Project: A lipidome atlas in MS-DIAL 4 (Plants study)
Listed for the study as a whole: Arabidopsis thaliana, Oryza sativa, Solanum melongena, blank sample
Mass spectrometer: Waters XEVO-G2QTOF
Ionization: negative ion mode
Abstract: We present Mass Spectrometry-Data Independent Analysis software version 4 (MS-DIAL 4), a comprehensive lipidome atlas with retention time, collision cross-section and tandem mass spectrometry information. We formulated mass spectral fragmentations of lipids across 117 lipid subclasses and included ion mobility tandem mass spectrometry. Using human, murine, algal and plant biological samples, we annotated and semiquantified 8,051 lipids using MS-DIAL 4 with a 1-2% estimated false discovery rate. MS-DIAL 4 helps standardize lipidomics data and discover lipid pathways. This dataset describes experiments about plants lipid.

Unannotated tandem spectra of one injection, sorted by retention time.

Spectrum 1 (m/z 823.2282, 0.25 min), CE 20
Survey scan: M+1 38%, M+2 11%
256.0537, 0.08 | 256.0747, 0.18 | 271.1005, 1.00 | 272.0930, 0.08 | 272.1081, 0.11
299.1319, 0.06 | 325.1012, 0.08 | 351.0855, 0.10 | 352.0866, 0.06 | 365.1137, 0.08
369.0861, 0.10 | 369.1126, 0.07 | 513.1423, 0.07 | 718.2037, 0.11 | 735.2153, 0.06
736.1886, 0.17 | 777.2310, 0.17 | 778.2087, 0.07

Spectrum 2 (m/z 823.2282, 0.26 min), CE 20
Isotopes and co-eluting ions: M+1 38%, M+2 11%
203.0489, 0.13 | 256.0783, 0.08 | 271.0982, 1.00 | 272.1013, 0.16 | 318.9289, 0.07
323.1015, 0.08 | 325.1092, 0.16 | 351.0771, 0.09 | 365.1043, 0.08 | 369.1024, 0.15
407.1129, 0.10 | 505.1209, 0.13 | 717.2136, 0.10 | 735.2144, 0.11 | 777.2062, 0.12
777.3381, 0.12 | 778.2258, 0.16 | 823.2379, 0.09

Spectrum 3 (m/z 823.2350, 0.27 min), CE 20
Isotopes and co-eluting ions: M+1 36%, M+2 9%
173.0620, 0.03 | 241.0706, 0.03 | 257.0887, 0.04 | 271.1000, 1.00 | 272.1047, 0.17
305.0965, 0.05 | 323.0988, 0.03 | 325.1131, 0.04 | 351.0820, 0.03 | 370.1111, 0.09
445.1084, 0.06 | 463.1004, 0.05 | 505.1227, 0.04 | 579.1529, 0.04 | 717.1947, 0.11
718.2167, 0.04 | 736.2429, 0.05 | 777.2246, 0.07

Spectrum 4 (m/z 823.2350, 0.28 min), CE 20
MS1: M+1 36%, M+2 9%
119.0516, 0.09 | 241.0471, 0.10 | 256.0751, 0.27 | 271.0961, 1.00 | 272.1023, 0.39
311.0788, 0.12 | 325.1093, 0.19 | 329.0738, 0.09 | 387.1102, 0.34 | 415.1549, 0.13
429.1230, 0.10 | 691.2303, 0.09 | 717.1960, 0.12 | 718.2119, 0.09 | 735.2153, 0.10
777.1906, 0.10 | 779.2303, 0.11 | 804.9717, 0.09

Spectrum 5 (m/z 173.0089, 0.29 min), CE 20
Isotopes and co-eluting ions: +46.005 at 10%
112.9892, 1.00

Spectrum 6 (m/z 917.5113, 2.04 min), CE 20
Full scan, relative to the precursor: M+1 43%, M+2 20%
213.1466, 1.00 | 213.1613, 0.27 | 214.1459, 0.10 | 249.1450, 0.11 | 277.2198, 0.27
397.1280, 0.85 | 398.1434, 0.30 | 415.1708, 0.10 | 416.1468, 0.09 | 562.2072, 0.27
593.2629, 0.14 | 675.3317, 0.12 | 675.3647, 0.10 | 676.3477, 0.11 | 869.4861, 0.13
871.4590, 0.15 | 871.5316, 0.31 | 872.5146, 0.18

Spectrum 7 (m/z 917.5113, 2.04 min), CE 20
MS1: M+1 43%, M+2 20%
183.8914, 0.06 | 213.1458, 1.00 | 214.1523, 0.19 | 235.0885, 0.18 | 277.2059, 0.19
277.2272, 0.23 | 379.1422, 0.44 | 397.1020, 0.08 | 397.1375, 0.97 | 398.1391, 0.21
415.1594, 0.17 | 548.2663, 0.06 | 593.2839, 0.16 | 594.3209, 0.09 | 657.3370, 0.11
675.3592, 0.21 | 676.3727, 0.09 | 871.4962, 0.16

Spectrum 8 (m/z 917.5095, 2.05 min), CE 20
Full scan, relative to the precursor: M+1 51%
161.0472, 0.10 | 212.1577, 0.14 | 213.1315, 0.13 | 213.1490, 1.00 | 277.2153, 0.67
305.1063, 0.08 | 319.2527, 0.10 | 379.1209, 0.12 | 380.1428, 0.10 | 397.1342, 0.60
501.2235, 0.24 | 593.2535, 0.16 | 593.3090, 0.09 | 675.3289, 0.11 | 675.3760, 0.17
676.3710, 0.10 | 871.5056, 0.51 | 873.7257, 0.22

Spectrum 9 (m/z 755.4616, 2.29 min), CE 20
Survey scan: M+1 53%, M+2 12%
100.9356, 0.03 | 101.0244, 0.07 | 153.8810, 0.04 | 179.0599, 0.03 | 195.1327, 0.04
213.1516, 1.00 | 235.0704, 0.06 | 240.2667, 0.04 | 253.0934, 0.42 | 254.0999, 0.07
277.2174, 0.78 | 278.2156, 0.16 | 279.2288, 0.03 | 473.3525, 0.07 | 473.3820, 0.07
473.4037, 0.04 | 474.3538, 0.12 | 514.3199, 0.11

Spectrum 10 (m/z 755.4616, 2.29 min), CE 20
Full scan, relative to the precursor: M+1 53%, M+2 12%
184.1431, 0.02 | 195.1381, 0.07 | 213.1500, 0.88 | 214.1441, 0.06 | 214.1658, 0.12
253.0974, 0.21 | 254.0922, 0.14 | 277.2169, 1.00 | 277.2728, 0.03 | 278.2187, 0.23
279.2212, 0.05 | 319.2225, 0.06 | 431.2052, 0.03 | 431.2320, 0.06 | 456.7325, 0.03
473.3658, 0.04 | 515.3149, 0.07 | 709.4266, 0.03

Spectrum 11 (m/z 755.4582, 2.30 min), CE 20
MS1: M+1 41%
161.0388, 0.03 | 195.1388, 0.03 | 208.1437, 0.03 | 210.1382, 0.02 | 213.1512, 0.83
214.1612, 0.04 | 253.0881, 0.19 | 253.1045, 0.10 | 277.2190, 1.00 | 278.2241, 0.34
279.2248, 0.04 | 302.0145, 0.06 | 473.3711, 0.03 | 474.3770, 0.03 | 513.2952, 0.04
514.3027, 0.04

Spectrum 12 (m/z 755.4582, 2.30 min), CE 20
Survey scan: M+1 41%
183.1320, 0.03 | 195.1320, 0.09 | 213.1507, 1.00 | 214.1489, 0.14 | 228.1736, 0.03
235.0748, 0.06 | 253.0926, 0.21 | 254.1033, 0.03 | 266.1339, 0.02 | 277.2190, 0.99
277.2850, 0.04 | 277.3068, 0.05 | 278.2238, 0.21 | 319.2213, 0.09 | 449.2380, 0.13
473.3695, 0.08 | 513.3168, 0.03 | 709.4695, 0.03

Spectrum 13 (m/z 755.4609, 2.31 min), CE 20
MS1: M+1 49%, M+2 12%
195.1327, 0.03 | 213.1523, 1.00 | 214.1526, 0.16 | 235.0819, 0.16 | 253.0949, 0.47
255.1001, 0.04 | 259.2187, 0.02 | 275.2083, 0.02 | 277.2191, 1.00 | 278.2216, 0.33
279.2362, 0.03 | 285.1677, 0.11 | 449.2192, 0.04 | 473.3750, 0.06 | 474.3701, 0.05
513.2941, 0.09 | 514.3124, 0.04 | 709.4888, 0.03

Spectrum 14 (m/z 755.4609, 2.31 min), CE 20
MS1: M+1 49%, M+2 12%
213.1490, 0.98 | 214.1557, 0.17 | 235.0793, 0.05 | 253.0937, 0.30 | 254.0910, 0.03
277.2160, 1.00 | 278.2164, 0.27 | 278.2335, 0.11 | 279.2149, 0.04 | 300.0154, 0.02
473.3678, 0.08 | 474.3835, 0.06 | 513.3076, 0.14 | 514.2828, 0.04 | 599.8358, 0.02
710.4352, 0.03

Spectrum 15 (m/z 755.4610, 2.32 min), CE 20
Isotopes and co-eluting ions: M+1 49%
195.1404, 0.03 | 213.1490, 0.82 | 214.1535, 0.03 | 214.1644, 0.03 | 215.1610, 0.05
235.0835, 0.08 | 253.0962, 0.15 | 277.2181, 1.00 | 278.2245, 0.09 | 431.2070, 0.06
449.2356, 0.03 | 467.2011, 0.03 | 473.3604, 0.04 | 513.2863, 0.05 | 513.3199, 0.06
709.4625, 0.03 | 710.4759, 0.02

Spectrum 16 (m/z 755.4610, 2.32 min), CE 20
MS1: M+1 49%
183.1449, 0.03 | 195.1381, 0.12 | 197.1180, 0.03 | 213.1504, 0.87 | 214.1508, 0.07
235.0793, 0.04 | 235.0967, 0.09 | 253.0931, 0.34 | 277.2148, 1.00 | 278.2247, 0.14
280.2357, 0.03 | 431.2404, 0.04 | 449.2418, 0.03 | 473.3553, 0.06 | 473.3829, 0.04
513.3138, 0.05 | 709.4390, 0.05 | 709.5824, 0.05

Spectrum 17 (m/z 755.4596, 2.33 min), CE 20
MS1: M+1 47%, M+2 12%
195.1425, 0.02 | 213.1506, 0.67 | 214.1538, 0.11 | 235.0853, 0.04 | 253.0903, 0.23
277.2154, 1.00 | 277.2736, 0.03 | 278.1976, 0.03 | 278.2209, 0.24 | 279.2310, 0.05
473.3744, 0.07 | 513.3032, 0.11 | 513.4107, 0.03 | 514.3158, 0.02

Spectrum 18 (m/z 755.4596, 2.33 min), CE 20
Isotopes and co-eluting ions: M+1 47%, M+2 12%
195.1478, 0.03 | 213.1463, 0.58 | 214.1426, 0.04 | 253.0913, 0.19 | 254.0890, 0.05
277.2183, 1.00 | 278.2222, 0.21 | 279.2214, 0.02 | 379.0199, 0.04 | 473.3608, 0.06
474.3575, 0.09 | 513.3034, 0.12 | 514.3084, 0.05 | 709.4417, 0.02

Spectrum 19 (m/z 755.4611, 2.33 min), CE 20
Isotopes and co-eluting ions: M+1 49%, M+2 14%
183.0185, 0.03 | 183.1404, 0.02 | 213.1514, 1.00 | 215.9577, 0.03 | 224.0660, 0.03
235.0823, 0.06 | 253.0889, 0.31 | 254.1109, 0.06 | 277.2198, 0.85 | 278.2155, 0.17
278.2343, 0.05 | 279.2309, 0.03 | 448.2328, 0.04 | 473.3761, 0.06 | 474.5783, 0.05
513.3083, 0.06 | 514.3155, 0.03 | 515.3152, 0.03

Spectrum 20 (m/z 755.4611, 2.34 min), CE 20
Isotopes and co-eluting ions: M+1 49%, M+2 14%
195.1360, 0.04 | 213.1509, 0.76 | 214.1566, 0.06 | 235.0820, 0.06 | 253.0926, 0.20
253.7668, 0.02 | 277.1683, 0.04 | 277.2176, 1.00 | 277.3116, 0.06 | 278.2224, 0.28
278.2483, 0.02 | 301.7969, 0.04 | 306.9686, 0.06 | 473.3748, 0.10 | 513.2936, 0.04
513.3149, 0.09 | 514.3030, 0.04 | 695.4902, 0.03

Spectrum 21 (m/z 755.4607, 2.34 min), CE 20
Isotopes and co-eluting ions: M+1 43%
175.1765, 0.03 | 213.1490, 0.43 | 214.1494, 0.10 | 215.1542, 0.02 | 235.0824, 0.11
253.0984, 0.29 | 277.2162, 1.00 | 278.2219, 0.11 | 432.2552, 0.03 | 475.3740, 0.03
513.3013, 0.12

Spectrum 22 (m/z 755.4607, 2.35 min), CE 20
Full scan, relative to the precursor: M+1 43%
111.8498, 0.05 | 161.0450, 0.04 | 196.1331, 0.03 | 211.1296, 0.06 | 213.1499, 0.66
214.1584, 0.03 | 235.0757, 0.18 | 235.0856, 0.09 | 253.0999, 0.19 | 277.2178, 1.00
278.2161, 0.09 | 278.2295, 0.16 | 429.0885, 0.03 | 449.2519, 0.07 | 450.8234, 0.03
514.2755, 0.05 | 647.2915, 0.04 | 718.0461, 0.03

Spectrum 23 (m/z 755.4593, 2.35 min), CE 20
157.0507, 0.10 | 184.9029, 0.07 | 195.1393, 0.16 | 201.8158, 0.20 | 211.1283, 0.14
213.1464, 1.00 | 235.0794, 0.08 | 246.9259, 0.09 | 253.0987, 0.09 | 277.2139, 0.77
277.2292, 0.65 | 278.2128, 0.50 | 431.2354, 0.08 | 473.3744, 0.14 | 513.3069, 0.11
514.3085, 0.06 | 710.8062, 0.10 | 745.3952, 0.09

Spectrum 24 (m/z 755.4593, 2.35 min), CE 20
213.1404, 0.17 | 213.1526, 0.39 | 213.1732, 0.03 | 213.8972, 0.03 | 214.1493, 0.03
215.1614, 0.04 | 235.0828, 0.04 | 241.8733, 0.03 | 253.0866, 0.14 | 253.0996, 0.08
277.2149, 1.00 | 278.2294, 0.16 | 279.2331, 0.04 | 398.4901, 0.03 | 431.2380, 0.03
449.2568, 0.03 | 451.2627, 0.03 | 513.3052, 0.03

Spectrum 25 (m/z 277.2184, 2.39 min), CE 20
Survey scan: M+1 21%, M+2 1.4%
107.9395, 0.15 | 136.9420, 0.14 | 137.0139, 0.28 | 157.0953, 0.18 | 167.8620, 0.49
225.8745, 0.17 | 226.8307, 0.15 | 234.1590, 0.23 | 234.2881, 0.14 | 259.2199, 0.22
261.8466, 0.18 | 277.2196, 1.00

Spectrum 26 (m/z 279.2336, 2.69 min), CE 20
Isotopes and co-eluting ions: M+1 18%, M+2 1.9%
100.9362, 0.16 | 150.1945, 0.14 | 176.9955, 0.15 | 207.8499, 1.00 | 279.2299, 0.65

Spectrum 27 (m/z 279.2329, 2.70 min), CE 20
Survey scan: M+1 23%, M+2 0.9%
136.8580, 0.68 | 155.8630, 0.72 | 187.8313, 0.68 | 205.1008, 0.68 | 222.8642, 1.00

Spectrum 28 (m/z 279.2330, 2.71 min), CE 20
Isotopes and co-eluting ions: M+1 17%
103.8893, 0.83 | 134.9142, 0.80 | 144.9027, 0.67 | 176.9422, 0.70 | 207.8595, 1.00
208.8562, 0.67 | 225.2092, 0.57 | 226.8701, 0.63

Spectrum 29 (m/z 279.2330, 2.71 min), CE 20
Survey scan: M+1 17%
137.0948, 0.28 | 158.8854, 0.23 | 159.8995, 0.21 | 279.2301, 1.00

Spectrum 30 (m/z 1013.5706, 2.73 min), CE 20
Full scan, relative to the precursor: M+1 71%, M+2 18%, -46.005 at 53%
179.0589, 0.18 | 203.8555, 0.15 | 210.0771, 0.44 | 235.0841, 0.34 | 277.2170, 0.46
279.2205, 0.26 | 291.2008, 0.80 | 292.2056, 0.15 | 305.0828, 0.24 | 366.2512, 0.13
374.1718, 0.13 | 397.0956, 0.14 | 397.1335, 0.78 | 416.1459, 0.15 | 663.3485, 0.32
870.2219, 0.22 | 949.5474, 1.00 | 951.5839, 0.19

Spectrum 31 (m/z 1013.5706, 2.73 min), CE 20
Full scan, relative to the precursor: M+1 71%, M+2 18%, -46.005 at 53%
105.0870, 0.27 | 113.0220, 0.23 | 161.0391, 0.10 | 189.1650, 0.11 | 203.9165, 0.14
277.2163, 0.12 | 278.2256, 0.10 | 291.2017, 0.44 | 305.2058, 0.16 | 375.2032, 0.24
379.1155, 0.10 | 397.1403, 1.00 | 476.5040, 0.09 | 658.3741, 0.10 | 696.9919, 0.10
949.6302, 0.10 | 950.1931, 0.11 | 950.5546, 0.14

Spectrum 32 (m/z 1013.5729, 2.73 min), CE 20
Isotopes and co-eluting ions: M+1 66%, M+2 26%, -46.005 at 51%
113.0188, 0.18 | 119.0323, 0.23 | 130.1557, 0.27 | 277.2326, 0.32 | 291.1926, 1.00
291.2506, 0.49 | 291.2970, 0.20 | 292.1945, 0.29 | 379.1121, 0.26 | 397.1286, 0.45
671.3315, 0.27 | 675.3561, 0.41 | 676.3390, 0.22 | 690.3659, 0.20 | 949.5803, 0.44
950.5014, 0.45 | 950.5699, 0.56 | 967.5298, 0.19

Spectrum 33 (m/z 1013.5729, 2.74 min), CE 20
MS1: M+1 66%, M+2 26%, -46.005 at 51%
143.0248, 0.20 | 155.0012, 0.10 | 188.8519, 0.15 | 219.0585, 0.08 | 235.0855, 0.09
277.2212, 0.43 | 291.1955, 1.00 | 292.1974, 0.18 | 397.1418, 0.35 | 474.2353, 0.08
547.3049, 0.14 | 569.4056, 0.12 | 657.3376, 0.08 | 675.3635, 0.11 | 856.4898, 0.24
949.5427, 0.14 | 951.5396, 0.08 | 967.5499, 0.08

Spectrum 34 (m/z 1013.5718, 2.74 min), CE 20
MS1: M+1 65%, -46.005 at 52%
101.0229, 0.40 | 277.2135, 0.46 | 278.2079, 0.15 | 291.1940, 1.00 | 292.2163, 0.22
379.1165, 0.13 | 380.1335, 0.12 | 381.1406, 0.17 | 386.2529, 0.14 | 393.2664, 0.20
397.1083, 0.26 | 398.1482, 0.58 | 415.1494, 0.17 | 561.2548, 0.24 | 656.3451, 0.14
657.3525, 0.30 | 671.3203, 0.12 | 835.3977, 0.17

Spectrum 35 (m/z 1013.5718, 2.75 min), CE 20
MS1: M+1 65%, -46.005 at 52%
161.0489, 0.21 | 251.1541, 0.19 | 273.1941, 0.13 | 277.2278, 0.45 | 291.1986, 1.00
379.1169, 0.20 | 397.1199, 0.17 | 398.1218, 0.14 | 415.1415, 0.38 | 657.3455, 0.14
672.3275, 0.12 | 692.3763, 0.19 | 711.2612, 0.19 | 848.8350, 0.12 | 949.5766, 0.17
950.5464, 0.14 | 992.4894, 0.14 | 999.8599, 0.17

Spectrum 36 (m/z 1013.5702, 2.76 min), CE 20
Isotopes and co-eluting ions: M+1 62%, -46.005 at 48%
113.9945, 0.52 | 149.9335, 0.11 | 277.2220, 0.78 | 291.1915, 1.00 | 328.6970, 0.18
379.1268, 0.32 | 397.1351, 0.34 | 615.7143, 0.14 | 671.3102, 0.20 | 855.5209, 0.14
949.5080, 0.12 | 949.5667, 0.28 | 950.5540, 0.12 | 995.5428, 0.19 | 997.5807, 0.34
1003.5422, 0.12 | 1005.5606, 0.12 | 1013.5843, 0.66

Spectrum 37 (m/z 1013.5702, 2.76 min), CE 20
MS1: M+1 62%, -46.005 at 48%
101.0255, 0.18 | 143.0366, 0.25 | 180.9533, 0.17 | 235.1068, 0.32 | 254.0818, 0.17
277.2190, 1.00 | 291.1923, 0.60 | 333.2099, 0.17 | 344.8432, 0.21 | 350.2321, 0.17
397.1389, 0.45 | 431.8856, 0.17 | 582.3815, 0.17 | 671.3333, 0.45 | 675.3554, 0.31
721.3468, 0.31 | 899.2655, 0.28 | 967.5527, 0.28

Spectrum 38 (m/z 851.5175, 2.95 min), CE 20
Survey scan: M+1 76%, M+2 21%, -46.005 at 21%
113.9749, 0.09 | 121.0721, 0.18 | 131.0386, 0.09 | 158.9681, 0.09 | 181.1243, 0.09
253.0876, 0.11 | 273.1839, 0.10 | 277.2144, 1.00 | 277.3071, 0.57 | 291.1995, 0.85
292.1940, 0.44 | 330.0752, 0.10 | 448.2198, 0.35 | 504.1990, 0.10 | 511.3088, 0.19
569.1329, 0.15 | 578.2787, 0.14 | 787.4982, 0.12

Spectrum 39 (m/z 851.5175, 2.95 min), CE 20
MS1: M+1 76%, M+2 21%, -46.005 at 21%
185.1236, 0.05 | 219.1315, 0.05 | 224.1331, 0.13 | 225.9835, 0.05 | 255.2209, 0.05
277.2160, 0.49 | 291.1905, 1.00 | 291.2751, 0.05 | 527.2865, 0.17 | 529.2935, 0.05
597.2821, 0.05 | 612.2525, 0.07 | 762.3953, 0.07 | 784.5959, 0.20 | 808.4529, 0.06
817.5267, 0.06 | 818.5116, 0.06 | 849.4780, 0.06

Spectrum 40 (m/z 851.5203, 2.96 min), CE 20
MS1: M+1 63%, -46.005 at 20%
102.0283, 0.02 | 253.0967, 0.03 | 254.8708, 0.03 | 275.1922, 0.04 | 276.2122, 0.05
277.2200, 1.00 | 278.2265, 0.04 | 291.1956, 0.58 | 292.1984, 0.05 | 292.2083, 0.11
293.2098, 0.09 | 411.1401, 0.07 | 513.3054, 0.10 | 527.2700, 0.08 | 708.3721, 0.03
749.0988, 0.03 | 762.4045, 0.05 | 788.4995, 0.05

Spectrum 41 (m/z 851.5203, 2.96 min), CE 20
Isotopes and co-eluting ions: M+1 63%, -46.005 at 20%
118.9388, 0.05 | 167.9746, 0.03 | 233.1504, 0.08 | 233.1652, 0.11 | 241.0152, 0.04
253.0931, 0.09 | 254.0983, 0.05 | 255.1779, 0.04 | 275.2027, 0.04 | 277.2172, 0.82
278.2173, 0.14 | 291.1957, 1.00 | 292.2166, 0.07 | 293.1990, 0.04 | 309.2080, 0.06
762.3890, 0.05 | 762.4423, 0.04 | 764.4479, 0.06

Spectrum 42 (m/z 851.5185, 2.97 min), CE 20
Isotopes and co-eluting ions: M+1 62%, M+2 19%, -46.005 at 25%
161.0547, 0.04 | 233.1621, 0.08 | 273.1834, 0.09 | 276.2026, 0.04 | 277.2175, 1.00
277.7694, 0.25 | 278.2234, 0.16 | 278.3171, 0.07 | 291.1701, 0.17 | 291.2017, 0.95
292.2036, 0.12 | 309.2073, 0.07 | 310.2082, 0.08 | 513.3030, 0.08 | 527.2792, 0.12
554.0347, 0.04 | 772.5222, 0.05 | 788.4794, 0.06

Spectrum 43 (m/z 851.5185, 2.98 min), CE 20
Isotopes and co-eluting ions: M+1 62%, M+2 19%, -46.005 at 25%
111.1034, 0.04 | 219.1448, 0.04 | 237.1524, 0.03 | 253.0987, 0.11 | 273.1855, 0.06
276.2103, 0.03 | 277.2170, 1.00 | 278.2114, 0.15 | 278.2412, 0.04 | 291.1959, 0.88
298.0475, 0.03 | 309.2050, 0.04 | 508.4132, 0.03 | 513.2934, 0.04 | 681.3658, 0.04
746.4929, 0.03 | 787.5181, 0.03 | 788.4927, 0.03

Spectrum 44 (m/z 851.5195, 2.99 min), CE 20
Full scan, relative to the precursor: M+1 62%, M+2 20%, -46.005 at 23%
100.9360, 0.04 | 131.8958, 0.05 | 161.0442, 0.09 | 253.0896, 0.05 | 273.1837, 0.06
275.1963, 0.05 | 277.2043, 0.42 | 277.2234, 0.73 | 278.2206, 0.47 | 291.1982, 1.00
292.1968, 0.20 | 292.2157, 0.05 | 293.2122, 0.07 | 295.2331, 0.04 | 400.0581, 0.05
407.0800, 0.04 | 527.3113, 0.05 | 831.6064, 0.04

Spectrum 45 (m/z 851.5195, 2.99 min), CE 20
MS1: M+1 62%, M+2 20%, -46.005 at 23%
131.0362, 0.03 | 145.0454, 0.02 | 207.1335, 0.04 | 233.1581, 0.03 | 247.2262, 0.06
253.0882, 0.06 | 273.1873, 0.03 | 277.2194, 1.00 | 278.2114, 0.10 | 278.2275, 0.07
291.1977, 0.64 | 309.2126, 0.02 | 527.2953, 0.03 | 611.2793, 0.02 | 748.4725, 0.02
785.4696, 0.02 | 832.5532, 0.02

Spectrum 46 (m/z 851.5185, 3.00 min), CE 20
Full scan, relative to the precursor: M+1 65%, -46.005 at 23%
121.1015, 0.04 | 171.1154, 0.06 | 203.1420, 0.12 | 253.0898, 0.17 | 277.2180, 1.00
278.2202, 0.34 | 279.2289, 0.06 | 291.1958, 0.88 | 292.1960, 0.31 | 294.2040, 0.10
343.2265, 0.06 | 509.2905, 0.05 | 527.2635, 0.06 | 545.2784, 0.08 | 788.5216, 0.11
825.4608, 0.10 | 826.5229, 0.05 | 835.5123, 0.18

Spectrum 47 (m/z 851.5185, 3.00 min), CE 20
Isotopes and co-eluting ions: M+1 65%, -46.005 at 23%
177.1658, 0.04 | 188.0648, 0.03 | 219.1467, 0.05 | 222.9758, 0.06 | 235.0758, 0.02
235.0914, 0.03 | 253.0922, 0.09 | 254.0902, 0.02 | 277.2160, 1.00 | 278.2293, 0.04
280.2419, 0.03 | 291.1951, 0.33 | 291.3599, 0.03 | 292.2016, 0.09 | 347.2503, 0.04
771.5049, 0.03 | 805.4901, 0.02

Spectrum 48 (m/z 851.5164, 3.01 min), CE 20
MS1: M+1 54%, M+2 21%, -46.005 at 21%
133.0387, 0.06 | 139.0843, 0.06 | 273.1820, 0.06 | 274.2039, 0.06 | 275.2044, 0.09
277.1986, 0.30 | 277.2181, 0.78 | 278.2213, 0.30 | 291.1961, 1.00 | 338.8834, 0.05
379.0931, 0.06 | 513.3280, 0.06 | 569.6322, 0.06 | 569.8278, 0.06 | 617.1818, 0.08
745.4407, 0.05 | 835.4720, 0.11 | 849.5276, 0.08

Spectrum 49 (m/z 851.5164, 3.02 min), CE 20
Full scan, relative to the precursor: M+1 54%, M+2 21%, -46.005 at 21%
101.0248, 0.04 | 178.8315, 0.04 | 235.0733, 0.07 | 247.1370, 0.11 | 274.1870, 0.05
276.8739, 0.04 | 277.2201, 1.00 | 277.2422, 0.11 | 278.2193, 0.44 | 289.9957, 0.09
291.1858, 0.43 | 291.2011, 0.80 | 292.1974, 0.10 | 571.2692, 0.05 | 771.5071, 0.15
781.3592, 0.06 | 789.5489, 0.11 | 849.5010, 0.05

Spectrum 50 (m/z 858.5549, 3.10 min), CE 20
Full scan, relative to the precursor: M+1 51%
279.2338, 0.45 | 280.2362, 0.05 | 293.2256, 0.02 | 347.2590, 0.87 | 348.2611, 0.26
365.2643, 0.15 | 365.3864, 0.08 | 402.2475, 0.05 | 458.2637, 0.02 | 476.2836, 0.05
477.3053, 0.02 | 644.4426, 0.05 | 770.3702, 0.03 | 824.5480, 1.00 | 825.5491, 0.60
826.5652, 0.17 | 827.5654, 0.03 | 858.5565, 0.15

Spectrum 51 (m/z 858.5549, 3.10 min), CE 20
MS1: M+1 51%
140.0143, 0.04 | 279.2310, 0.46 | 280.2478, 0.08 | 347.2576, 0.89 | 348.2667, 0.17
365.2695, 0.20 | 366.2728, 0.09 | 367.2867, 0.10 | 476.2715, 0.07 | 600.3596, 0.05
661.1792, 0.04 | 667.3130, 0.04 | 824.5490, 1.00 | 825.5522, 0.47 | 825.9095, 0.04
826.5515, 0.15 | 827.5659, 0.05 | 858.5471, 0.09

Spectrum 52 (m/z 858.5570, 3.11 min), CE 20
279.2326, 0.33 | 280.2406, 0.05 | 321.2448, 0.02 | 347.2607, 0.51 | 348.2618, 0.13
349.2542, 0.03 | 365.2708, 0.12 | 458.2672, 0.02 | 476.2682, 0.02 | 781.5285, 0.02
800.5209, 0.03 | 810.3063, 0.02 | 824.5486, 1.00 | 825.5421, 0.38 | 826.5600, 0.13
827.5590, 0.02 | 858.5483, 0.06

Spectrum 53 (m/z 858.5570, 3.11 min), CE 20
279.2340, 0.50 | 280.2352, 0.08 | 281.2368, 0.04 | 347.2629, 0.37 | 348.2486, 0.07
348.2706, 0.13 | 349.2576, 0.07 | 349.2816, 0.02 | 365.2704, 0.16 | 366.2665, 0.04
546.3191, 0.03 | 562.3234, 0.03 | 824.5483, 1.00 | 824.9089, 0.04 | 825.5473, 0.42
826.5421, 0.13 | 858.5649, 0.10

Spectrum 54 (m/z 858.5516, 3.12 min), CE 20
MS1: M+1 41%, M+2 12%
196.0367, 0.02 | 279.2351, 0.52 | 280.2247, 0.04 | 280.2369, 0.04 | 291.1952, 0.07
347.2589, 0.63 | 348.2595, 0.15 | 365.2701, 0.17 | 366.2812, 0.05 | 426.8885, 0.03
468.7355, 0.03 | 476.2752, 0.07 | 545.4870, 0.03 | 562.3082, 0.03 | 824.5468, 1.00
825.5518, 0.69 | 826.5554, 0.16 | 858.5495, 0.10

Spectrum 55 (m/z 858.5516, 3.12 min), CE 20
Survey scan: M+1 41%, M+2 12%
152.9950, 0.02 | 279.2307, 0.27 | 280.2309, 0.04 | 283.2784, 0.05 | 347.2602, 0.63
348.2603, 0.15 | 349.2970, 0.03 | 365.2716, 0.12 | 365.2962, 0.06 | 366.2664, 0.02
824.5454, 1.00 | 825.5487, 0.54 | 826.5535, 0.04

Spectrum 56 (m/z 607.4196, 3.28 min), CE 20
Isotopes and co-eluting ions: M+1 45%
174.0847, 0.50 | 176.8385, 0.82 | 334.3111, 0.50 | 367.7953, 0.50 | 415.3705, 0.50
467.1447, 1.00 | 517.0154, 0.50 | 548.5502, 0.50 | 596.3307, 0.50

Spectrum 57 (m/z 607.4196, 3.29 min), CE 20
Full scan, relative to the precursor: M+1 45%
127.8866, 0.85 | 447.4383, 0.85 | 525.0989, 0.85 | 563.2758, 1.00

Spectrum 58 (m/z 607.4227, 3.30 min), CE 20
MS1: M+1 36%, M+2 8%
102.0928, 0.65 | 132.0093, 0.69 | 206.9802, 1.00 | 497.1930, 0.65 | 518.0132, 0.65

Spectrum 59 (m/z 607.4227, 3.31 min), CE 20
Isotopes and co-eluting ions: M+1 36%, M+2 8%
152.0085, 0.47 | 295.0152, 0.47 | 346.3773, 0.47 | 383.8916, 0.47 | 563.0388, 0.92
589.5355, 0.47 | 607.4270, 1.00

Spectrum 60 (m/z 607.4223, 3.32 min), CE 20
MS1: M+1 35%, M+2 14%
112.9951, 1.00 | 161.0421, 1.00 | 294.3188, 1.00 | 423.0655, 1.00 | 524.4868, 1.00

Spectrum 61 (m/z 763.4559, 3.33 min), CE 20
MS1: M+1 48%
152.9968, 0.14 | 227.0331, 0.10 | 231.2123, 0.15 | 255.2303, 0.05 | 275.2051, 0.12
276.2031, 0.03 | 277.2195, 1.00 | 278.2211, 0.08 | 413.2172, 0.04 | 436.1340, 0.02
505.2572, 0.59 | 506.2655, 0.23 | 507.2538, 0.04 | 596.3232, 0.08 | 763.4609, 0.72

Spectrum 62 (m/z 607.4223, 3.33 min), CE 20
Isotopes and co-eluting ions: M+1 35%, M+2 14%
255.9676, 1.00 | 381.9505, 1.00 | 422.1560, 1.00

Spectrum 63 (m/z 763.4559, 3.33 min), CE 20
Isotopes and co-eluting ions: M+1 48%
153.0019, 0.03 | 170.9984, 0.07 | 171.0597, 0.03 | 231.1934, 0.03 | 231.2126, 0.08
232.2151, 0.06 | 275.2113, 0.07 | 276.1971, 0.44 | 277.2180, 1.00 | 278.2205, 0.19
291.1923, 0.04 | 413.2439, 0.03 | 425.7845, 0.05 | 487.2413, 0.04 | 505.2582, 0.75
506.2612, 0.31 | 710.4946, 0.04 | 763.4575, 0.81

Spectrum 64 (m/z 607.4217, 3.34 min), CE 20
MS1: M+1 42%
171.8641, 0.94 | 204.8899, 0.94 | 326.0714, 1.00 | 364.2361, 0.94 | 382.8004, 0.94
586.8010, 0.94

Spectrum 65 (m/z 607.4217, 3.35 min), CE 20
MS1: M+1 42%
141.4560, 0.50 | 151.8848, 1.00 | 159.0255, 0.65 | 460.8896, 0.50

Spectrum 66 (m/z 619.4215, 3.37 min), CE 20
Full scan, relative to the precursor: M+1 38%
143.0348, 1.00 | 197.8024, 0.48 | 199.8499, 0.37 | 238.0515, 0.37 | 246.8829, 0.37
456.1239, 0.37 | 519.7025, 0.37 | 575.4163, 0.37 | 619.4290, 0.59

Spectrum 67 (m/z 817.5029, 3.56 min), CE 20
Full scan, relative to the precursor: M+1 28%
152.9866, 0.01 | 164.9864, 0.04 | 206.9971, 0.01 | 225.0070, 0.16 | 226.0105, 0.03
227.0047, 0.02 | 537.2777, 0.02 | 538.2897, 0.02 | 559.2554, 0.03 | 560.2654, 0.04
561.2536, 0.02 | 815.4985, 0.34 | 817.5035, 1.00

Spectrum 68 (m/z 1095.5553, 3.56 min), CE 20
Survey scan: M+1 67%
100.9293, 0.09 | 100.9358, 0.07 | 156.9819, 0.05 | 158.9755, 1.00 | 159.0333, 0.03
159.9727, 0.17 | 162.8906, 0.02

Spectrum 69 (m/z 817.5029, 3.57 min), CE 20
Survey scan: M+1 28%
152.9822, 0.01 | 164.9868, 0.02 | 206.9968, 0.01 | 225.0071, 0.18 | 226.0117, 0.03
227.0054, 0.02 | 537.2759, 0.01 | 538.2778, 0.03 | 559.2591, 0.04 | 560.2617, 0.04
561.2604, 0.02 | 815.5004, 0.34 | 817.5054, 1.00

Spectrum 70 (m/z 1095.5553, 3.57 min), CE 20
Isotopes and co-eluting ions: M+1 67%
100.9306, 0.05 | 101.9355, 0.04 | 156.9904, 0.04 | 158.9768, 1.00 | 159.0436, 0.03
159.9650, 0.05 | 277.2153, 0.02 | 1095.5569, 0.04

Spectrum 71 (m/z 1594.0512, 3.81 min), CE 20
277.2170, 0.41 | 278.2186, 0.06 | 513.3056, 0.12 | 514.3106, 0.02 | 773.5262, 0.25
774.5175, 0.07 | 819.5266, 1.00 | 820.5258, 0.40 | 821.5287, 0.03 | 1548.0222, 0.04
1549.0618, 0.03

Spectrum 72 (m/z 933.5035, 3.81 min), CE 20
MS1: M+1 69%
129.0180, 0.38 | 157.0101, 0.39 | 158.9702, 0.78 | 158.9808, 0.63 | 270.1868, 0.33
387.1104, 1.00 | 397.1282, 0.74 | 636.3694, 0.61 | 689.1684, 0.28 | 802.8116, 0.28
933.5051, 0.30

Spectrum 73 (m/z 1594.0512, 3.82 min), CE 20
277.2186, 0.53 | 278.2242, 0.06 | 513.3060, 0.11 | 773.5193, 0.19 | 774.5249, 0.09
819.5281, 1.00 | 820.5311, 0.33 | 1548.0569, 0.02 | 1549.0311, 0.02

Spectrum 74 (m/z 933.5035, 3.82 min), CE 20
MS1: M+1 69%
158.9762, 1.00 | 159.9748, 0.38 | 255.2477, 0.43 | 513.3068, 0.55 | 584.0941, 0.30
745.8694, 0.30 | 800.5379, 0.30
